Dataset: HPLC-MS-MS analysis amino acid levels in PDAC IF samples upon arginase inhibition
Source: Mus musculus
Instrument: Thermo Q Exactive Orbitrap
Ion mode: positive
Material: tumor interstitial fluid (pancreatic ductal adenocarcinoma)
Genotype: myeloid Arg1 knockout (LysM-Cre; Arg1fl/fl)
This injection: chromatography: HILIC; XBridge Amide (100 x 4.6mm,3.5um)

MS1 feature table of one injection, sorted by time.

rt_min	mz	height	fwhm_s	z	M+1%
4.06	430.3002	1.4e5	8	-	-
4.06	108.0806	1.3e5	17	-	-
4.06	223.1537	1.3e5	8	-	-
4.06	487.3022	1.2e5	4	1	52
4.06	240.1803	1.0e5	7	-	-
4.06	328.3205	7.9e4	7	-	-
4.06	240.1437	7.9e4	6	-	-
4.06	415.2437	5.1e4	8	-	-
4.09	431.2392	9.4e5	8	-	-
4.09	484.4353	6.1e5	8	1	28
4.09	469.1959	3.1e5	7	-	-
4.09	387.4929	2.3e5	10	-	-
4.09	495.2559	2.2e5	10	-	-
4.09	101.0953	2.1e5	7	-	-
4.09	242.2839	1.9e5	8	-	-
4.09	451.2288	1.7e5	10	-	-
4.09	438.3402	1.3e5	7	-	-
4.09	369.3828	1.3e5	6	-	-
4.09	248.1853	1.2e5	10	-	-
4.09	250.1591	1.1e5	6	-	-
4.09	386.2751	1.1e5	10	-	-
4.09	106.2909	1.1e5	8	-	-
4.09	97.0529	1.1e5	7	-	-
4.09	179.1276	8.7e4	11	-	-
4.09	342.2488	6.8e4	7	-	-
4.09	313.2366	6.0e4	14	-	-
4.11	212.1642	9.1e5	8	1	16
4.11	96.8021	5.0e5	8	-	-
4.11	258.2789	4.5e5	8	-	-
4.11	282.2787	4.0e5	8	1	23
4.11	215.1751	2.6e5	7	-	-
4.11	246.1519	2.4e5	8	-	-
4.11	228.1591	2.4e5	10	-	-
4.11	243.0989	2.3e5	8	-	-
4.11	474.3256	2.1e5	8	-	-
4.11	343.1880	1.8e5	8	-	-
4.11	448.2662	1.3e5	7	-	-
4.11	314.3413	1.3e5	8	-	-
4.11	210.1487	1.1e5	10	-	-
4.11	229.1909	1.0e5	10	-	-
4.11	298.2734	9.5e4	8	-	-
4.11	362.7590	6.0e4	7	-	-
4.11	91.0582	5.2e4	87	-	-
4.11	145.1219	4.8e4	11	-	-
4.13	484.2060	9.2e5	8	-	-
4.13	494.3235	8.9e5	7	1	28
4.13	230.2476	8.4e5	10	1	15
4.13	448.3413	7.1e5	8	1	34
4.13	228.2683	6.9e5	7	1	9
4.13	444.3677	6.0e5	7	1	29
4.13	302.3049	5.8e5	7	-	-
4.13	454.3887	5.8e5	8	1	32
4.13	286.3100	5.6e5	8	1	22
4.13	454.2916	5.2e5	7	1	23
4.13	370.2943	4.8e5	7	1	24
4.13	372.3471	4.7e5	8	1	21
4.13	468.3080	4.4e5	7	1	21
4.13	299.1613	4.2e5	8	-	-
4.13	452.3728	4.1e5	8	1	28
4.13	416.3366	3.8e5	7	1	30
4.13	396.3099	3.5e5	7	1	25
4.13	414.3562	3.0e5	7	1	29
4.13	460.3105	2.8e5	7	-	-
4.13	464.3352	2.7e5	7	1	28
4.13	344.2784	2.5e5	7	-	-
4.13	442.3524	2.5e5	7	-	-
4.13	440.3366	2.5e5	7	-	-
4.13	201.1595	2.4e5	48	-	-
4.13	423.1979	2.3e5	8	-	-
4.13	353.2322	2.3e5	8	-	-
4.13	416.2848	2.2e5	7	-	-
4.13	450.3574	2.2e5	7	-	-
4.13	184.0731	2.1e5	8	-	-
4.13	393.1870	2.0e5	8	-	-
4.13	268.1307	2.0e5	20	-	-
4.13	423.2734	2.0e5	7	-	-
4.13	343.2953	1.9e5	6	-	-
4.13	440.3139	1.9e5	7	-	-
4.13	284.2942	1.8e5	7	-	-
4.13	226.1646	1.8e5	46	-	-
4.13	335.2205	1.8e5	11	-	-
4.13	402.3579	1.7e5	8	-	-
4.13	442.3880	1.7e5	7	-	-
4.13	490.3223	1.7e5	8	-	-
4.13	472.3993	1.6e5	7	-	-
4.13	414.3213	1.5e5	6	-	-
4.13	462.2974	1.5e5	7	-	-
4.13	476.3715	1.5e5	6	-	-
4.13	386.3261	1.5e5	7	-	-
4.13	349.1624	1.4e5	10	-	-
4.13	409.2237	1.3e5	10	-	-
4.13	368.2796	1.3e5	8	-	-
4.13	388.3057	1.2e5	6	-	-
4.13	379.2486	1.2e5	8	-	-
4.13	317.2108	1.1e5	10	-	-
4.13	422.2843	9.9e4	7	-	-
4.13	89.0571	9.6e4	11	-	-
4.13	124.9997	9.4e4	10	-	-
4.13	444.2988	8.3e4	8	-	-
4.13	102.0337	8.0e4	18	-	-
4.13	470.3824	8.0e4	10	-	-
4.13	352.2472	7.8e4	7	-	-
4.13	124.0833	7.4e4	6	-	-
4.13	410.1854	7.3e4	10	-	-
4.13	305.1359	7.0e4	41	-	-
4.13	392.2776	7.0e4	15	-	-
4.13	348.3248	6.8e4	6	-	-
4.13	469.2529	6.5e4	13	-	-
4.13	375.2137	5.5e4	10	-	-
4.13	180.0443	4.7e4	21	-	-
4.13	337.2369	4.5e4	10	-	-
4.16	464.3130	7.5e5	7	1	26
4.16	489.1621	4.0e5	10	-	-
4.16	480.3085	4.0e5	7	1	33
4.16	481.2398	3.7e5	8	1	27
4.16	478.2913	3.6e5	8	-	-
4.16	437.2141	2.6e5	8	-	-
4.16	468.3448	2.3e5	7	-	-
4.16	422.3242	1.9e5	8	-	-
4.16	494.3592	1.9e5	8	-	-
4.16	301.2845	1.8e5	6	-	-
4.16	446.2953	1.8e5	8	-	-
4.16	485.1816	1.5e5	8	-	-
4.16	434.3111	1.5e5	14	-	-
4.16	402.2684	1.5e5	8	-	-
4.16	246.2061	1.5e5	37	-	-
4.16	328.2326	1.4e5	10	-	-
4.16	329.3154	1.4e5	8	-	-
4.16	460.7501	1.2e5	6	-	-
4.16	279.6463	1.1e5	8	-	-
4.16	408.2225	1.1e5	11	-	-
4.16	391.1880	1.1e5	11	-	-
4.16	429.1528	1.1e5	8	-	-
4.16	182.0256	1.0e5	21	-	-
4.16	401.2614	8.4e4	8	-	-
4.16	318.2787	7.5e4	10	-	-
4.16	476.2524	7.0e4	8	-	-
4.16	299.1485	6.1e4	6	-	-
4.16	446.3241	5.9e4	6	-	-
4.18	139.0177	1.9e5	21	-	-
4.18	218.0334	1.8e5	16	-	-
4.18	288.1601	1.1e5	10	-	-
4.18	224.0877	1.0e5	18	-	-
4.18	226.0476	9.3e4	16	-	-
4.18	184.0452	8.8e4	20	-	-
4.18	466.1260	8.7e4	15	-	-
4.18	75.0569	8.4e4	17	-	-
4.18	302.1755	8.2e4	7	-	-
4.20	206.0772	3.4e5	21	-	-
4.20	240.0653	3.2e5	16	-	-
4.20	183.0613	3.0e5	20	-	-
4.20	163.1326	1.8e5	24	-	-
4.20	225.0718	1.4e5	20	-	-
4.20	104.1069	1.1e5	10	-	-
4.20	211.2730	9.4e4	8	-	-
4.20	83.0576	7.1e4	19	-	-
4.20	197.9603	6.8e4	17	-	-
4.20	260.0439	5.7e4	23	-	-
4.20	395.9669	4.1e4	11	-	-
4.23	237.9786	1.0e6	23	1	6
4.23	203.2228	7.6e5	13	1	11
4.23	129.1385	2.8e5	17	-	-
4.23	185.0211	2.7e5	27	-	-
4.23	297.9906	2.6e5	16	-	-
4.23	339.0171	2.6e5	14	-	-
4.23	158.0122	1.9e5	26	-	-
4.23	262.2010	1.5e5	41	-	-
4.23	166.0512	1.4e5	21	-	-
4.23	98.9748	1.2e5	23	-	-
4.23	289.2313	8.6e4	23	-	-
4.23	263.0313	8.3e4	10	-	-
4.23	112.1120	6.8e4	18	-	-
4.23	436.9435	6.4e4	16	-	-
4.23	323.0398	6.4e4	14	-	-
4.23	259.0599	4.8e4	16	-	-
4.25	473.2638	9.1e5	24	-	-
4.25	196.9521	4.2e5	23	-	-
4.25	181.0215	1.1e5	17	-	-
4.25	198.0102	1.0e5	26	-	-
4.25	161.9926	5.2e4	46	-	-
4.25	254.9108	4.9e4	16	-	-
4.27	75.0755	1.7e5	71	-	-
4.27	215.2228	9.2e4	19	-	-
4.27	354.9405	9.2e4	16	-	-
4.27	316.9196	4.8e4	42	-	-
4.27	285.1095	4.6e4	11	-	-
4.27	315.2750	4.0e4	32	-	-
4.30	88.0757	1.9e5	87	-	-
4.30	213.9341	1.1e5	18	-	-
4.30	75.0570	8.6e4	9	-	-
4.30	296.9272	7.8e4	24	-	-
4.30	206.0273	7.1e4	19	-	-
4.30	266.1513	5.2e4	20	-	-
4.30	420.9695	4.0e4	9	-	-
4.32	199.0010	6.4e5	49	1	7
4.32	278.9552	5.5e5	23	1	7
4.32	294.9289	3.9e5	23	-	-
4.32	202.9690	3.2e5	44	-	-
4.32	199.9988	3.1e5	47	-	-
4.32	262.9817	2.4e5	20	-	-
4.32	146.0187	2.3e5	54	-	-
4.32	234.9168	1.8e5	47	-	-
4.32	376.9316	1.3e5	21	-	-
4.32	360.9579	1.2e5	20	-	-
4.32	181.0200	9.7e4	21	-	-
4.32	239.9770	8.9e4	20	-	-
4.32	286.2485	8.1e4	24	-	-
4.32	273.2283	7.8e4	34	-	-
4.32	446.2367	5.6e4	19	-	-
4.32	306.2381	5.4e4	29	-	-
4.32	214.9625	4.8e4	17	-	-
4.32	392.9055	4.6e4	20	-	-
4.32	158.9959	4.5e4	14	-	-
4.32	344.9835	4.0e4	17	-	-
4.35	288.2278	5.2e5	36	-	-
4.35	218.9430	4.7e5	44	-	-
4.35	218.9817	3.6e5	34	-	-
4.35	122.0843	3.4e5	66	-	-
4.35	203.0076	1.6e5	34	-	-
4.35	286.2122	1.5e5	30	-	-
4.35	170.1287	1.4e5	52	-	-
4.35	184.1806	1.2e5	70	-	-
4.35	122.9642	1.0e5	57	-	-
4.35	290.2433	9.0e4	24	-	-
4.35	244.0343	8.8e4	33	-	-
4.35	338.9664	7.2e4	17	-	-
4.35	137.9434	5.5e4	46	-	-
4.35	158.0809	4.6e4	56	-	-
4.37	192.1458	5.7e4	36	-	-
4.37	261.1106	4.5e4	50	-	-
4.39	158.1650	1.1e5	69	-	-
4.42	104.9922	8.6e5	46	-	-
4.42	138.9382	3.4e5	53	-	-
4.42	225.0292	2.7e5	42	-	-
4.42	184.0028	1.7e5	42	-	-
4.42	186.9953	1.4e5	43	-	-
4.42	335.1460	1.3e5	39	-	-
4.42	75.0440	8.6e4	34	-	-
4.42	82.9448	7.1e4	10	-	-
4.42	240.9532	5.0e4	23	-	-
4.42	232.1905	4.7e4	44	-	-
4.42	180.1092	4.2e4	10	-	-
4.42	223.1538	4.0e4	34	-	-
4.44	80.9478	1.7e5	30	-	-
4.44	291.1201	1.4e5	39	-	-
4.44	153.0900	1.3e5	56	-	-
4.44	300.9458	7.9e4	29	-	-
4.44	220.9413	6.8e4	30	-	-
4.44	284.9720	5.6e4	29	-	-
4.47	192.1496	1.6e5	9	-	-
4.47	115.0865	1.4e5	83	-	-
4.47	117.1134	1.4e5	56	-	-
4.47	203.0676	7.6e4	39	-	-
4.49	74.0600	4.3e5	54	-	-
4.49	247.0939	1.7e5	44	-	-
4.49	299.1484	4.2e4	22	-	-
4.49	236.9151	4.1e4	56	-	-
4.51	202.1799	4.5e5	81	1	14
4.51	113.1072	1.4e5	70	-	-
4.51	248.1696	1.1e5	63	-	-
4.51	192.2306	5.7e4	66	-	-
4.54	230.1150	9.1e5	34	1	13
4.54	206.9818	1.8e5	39	-	-
4.54	379.1723	1.5e5	26	-	-
4.54	354.2744	7.6e4	27	-	-
4.54	449.2484	5.7e4	36	-	-
4.54	182.1385	4.7e4	44	-	-
4.56	192.1518	2.7e5	7	-	-
4.56	191.0079	2.6e5	34	-	-
4.56	290.1270	1.4e5	34	-	-
4.56	175.0340	9.5e4	36	-	-
4.59	192.1707	1.2e5	27	-	-
4.59	238.1648	5.1e4	19	-	-
4.59	344.2787	3.9e4	9	-	-
4.61	369.2853	1.4e5	16	-	-
4.61	185.1281	8.1e4	42	-	-
4.61	481.2608	4.2e4	16	-	-
4.61	155.0870	3.9e4	60	-	-
4.63	300.2012	1.0e6	37	1	12
4.63	365.1565	8.5e5	29	1	17
4.63	344.2272	7.5e5	33	-	-
4.63	409.1825	5.8e5	29	1	20
4.63	388.2533	4.9e5	30	1	18
4.63	453.2089	4.8e5	23	1	19
4.63	432.2795	3.4e5	32	1	20
4.63	476.3056	2.5e5	33	1	21
4.63	497.2351	2.2e5	23	1	23
4.63	349.1826	2.1e5	29	1	20
4.63	283.1747	1.7e5	37	-	-
4.63	301.2845	1.5e5	17	-	-
4.63	393.2087	1.2e5	14	-	-
4.63	141.1021	8.9e4	70	-	-
4.63	437.2348	7.0e4	20	-	-
4.63	306.1599	6.2e4	34	-	-
4.63	121.9743	4.6e4	63	-	-
4.63	327.2008	4.5e4	27	-	-
4.66	218.1077	3.2e5	34	-	-
4.66	297.2015	2.3e5	29	-	-
4.66	253.1326	1.4e5	45	-	-
4.66	241.1908	4.6e4	35	-	-
4.66	170.1173	4.4e4	62	-	-
4.75	60.0639	6.6e4	69	-	-
4.75	302.2432	5.9e4	49	-	-
4.75	177.1121	5.0e4	39	-	-
4.75	194.1173	4.7e4	65	-	-
4.78	247.1663	8.8e5	63	-	-
4.78	158.1538	1.5e5	67	-	-
4.78	190.1436	1.0e5	47	-	-
4.78	208.9182	7.4e4	45	-	-
4.78	164.9672	4.7e4	55	-	-
4.78	180.1092	4.3e4	33	-	-
4.80	192.1500	2.2e5	24	-	-
4.80	209.1381	1.7e5	47	-	-
4.80	353.2316	1.4e5	30	1	24
4.80	358.2428	1.3e5	37	-	-
4.80	314.2169	1.2e5	13	-	-
4.80	154.1224	1.1e5	42	-	-
4.80	165.1120	1.0e5	47	-	-
4.80	270.1909	1.0e5	50	-	-
4.80	343.2584	1.0e5	32	-	-
4.80	193.1560	8.4e4	34	-	-
4.80	275.1462	7.1e4	37	-	-
4.80	319.1725	6.8e4	13	-	-
4.80	194.1661	6.7e4	36	-	-
4.80	148.9932	5.6e4	52	-	-
4.80	253.1647	5.0e4	36	-	-
4.80	240.1800	4.8e4	36	-	-
4.80	309.8693	4.7e4	37	-	-
4.82	489.1619	2.6e5	13	1	16
4.82	114.0913	2.5e5	74	-	-
4.82	155.1177	5.8e4	39	-	-
4.82	192.1736	5.3e4	23	-	-
4.82	148.0966	5.0e4	69	-	-
4.82	250.2010	4.4e4	31	-	-
4.85	174.1487	6.1e5	36	1	12
4.85	484.2063	3.7e5	13	1	17
4.85	193.1570	7.3e4	19	-	-
4.87	491.2986	6.9e5	20	-	-
4.87	243.1200	6.3e4	32	-	-
4.87	459.3509	5.3e4	17	-	-
4.87	493.2956	5.0e4	22	-	-
4.90	398.3117	5.9e5	29	1	19
4.90	305.1566	5.2e5	32	-	-
4.90	340.2588	5.1e5	37	-	-
4.90	362.2407	4.1e5	29	1	19
4.90	235.0764	2.8e5	36	1	14
4.90	470.3692	2.6e5	26	1	26
4.90	253.1754	1.8e5	34	-	-
4.90	345.2307	1.1e5	33	-	-
4.90	116.1069	1.0e5	74	-	-
4.90	341.2276	8.3e4	24	-	-
4.90	357.2855	5.4e4	32	-	-
4.90	259.0941	4.9e4	33	-	-
4.97	173.0783	6.4e5	36	-	-
4.99	189.0522	8.3e5	37	1	7
4.99	455.3485	6.2e4	33	-	-
4.99	100.0392	4.0e4	44	-	-
5.02	96.0636	7.0e4	107	-	-
5.02	123.0499	4.3e4	22	-	-
5.04	151.0963	8.4e5	36	1	7
5.04	432.2373	4.5e5	14	1	24
5.04	168.1229	3.9e5	36	1	8
5.04	415.2105	3.5e5	16	-	-
5.04	453.1667	2.3e5	7	1	26
5.04	445.2328	2.2e5	10	1	25
5.04	434.3118	1.7e5	16	-	-
5.04	394.2888	9.8e4	23	-	-
5.04	414.2146	8.3e4	10	-	-
5.04	89.0594	6.0e4	49	-	-
5.04	376.2582	4.9e4	40	-	-
5.04	236.1662	4.8e4	42	-	-
5.04	399.2498	4.6e4	26	-	-
5.04	405.2094	4.6e4	30	-	-
5.04	437.1926	4.5e4	16	-	-
5.04	412.3889	4.1e4	16	-	-
5.04	289.2314	4.0e4	13	-	-
5.06	79.0290	4.9e5	146	-	-
5.06	287.2349	4.9e4	37	-	-
5.09	325.8431	9.2e4	33	-	-
5.09	474.3262	4.3e4	19	-	-
5.11	394.3522	4.9e4	27	-	-
5.11	242.8639	4.7e4	35	-	-
5.14	240.8659	2.3e5	36	-	-
5.14	341.8171	6.6e4	33	-	-
5.14	184.0602	5.8e4	20	-	-
5.14	399.7754	4.2e4	29	-	-
5.16	224.8920	1.8e5	43	-	-
5.16	273.2283	7.9e4	17	-	-
5.18	107.9667	1.1e5	56	-	-
5.21	123.9406	4.5e5	56	-	-
5.21	482.4043	4.1e4	36	-	-
5.23	282.8505	5.9e4	45	-	-
5.26	298.8243	1.0e5	35	-	-
5.26	300.8217	5.9e4	37	-	-
5.26	328.2323	5.8e4	19	-	-
5.26	349.1617	4.8e4	13	-	-
5.26	316.7956	4.2e4	23	-	-
5.28	144.9820	5.9e5	26	-	-
5.28	124.0868	3.8e5	67	-	-
5.28	213.8470	2.4e5	7	-	-
